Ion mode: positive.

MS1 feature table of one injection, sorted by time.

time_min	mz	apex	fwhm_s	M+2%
13.45	145.957	2.3e1	7	-
13.47	243.890	3.0e1	5	-
13.48	141.964	5.4e1	4	-
13.48	199.170	1.7e1	4	-
13.50	110.019	2.8e1	32	-
13.50	223.995	2.4e1	4	-
13.50	111.119	2.3e1	8	-
13.50	271.599	2.1e1	3	-
13.50	145.959	1.9e1	3	-
13.50	144.984	1.8e1	4	-
13.50	263.246	1.7e1	5	-
13.50	531.380	1.1e1	5	-
13.52	512.738	2.3e1	5	-
13.53	313.268	4.4e1	4	-
13.53	538.180	3.6e1	5	-
13.53	1024.484	2.2e1	4	-
13.53	269.100	2.0e1	6	-
13.53	712.212	1.7e1	4	-
13.54	506.268	4.4e1	5	-
13.54	449.262	1.8e1	4	-
13.55	578.195	6.3e1	3	-
13.55	512.227	4.8e1	4	-
13.55	467.279	2.7e1	3	-
13.55	101.511	1.2e1	9	-
13.56	1505.739	1.5e1	3	-
13.56	138.979	1.5e1	6	-
13.56	510.727	1.3e1	4	-
13.56	1019.467	3.6e1	3	-
13.56	580.221	3.3e1	5	-
13.56	918.524	2.9e1	5	-
13.57	917.509	5.9e1	4	-
13.57	1019.481	3.1e1	6	-
13.57	579.197	2.9e1	7	-
13.57	223.991	2.4e1	6	-
13.58	300.983	4.7e1	7	-
13.58	182.970	3.7e1	5	-
13.59	313.267	5.8e1	13	-
13.59	639.124	3.1e1	6	-
13.59	271.604	2.5e1	3	-
13.59	779.324	2.1e1	10	-
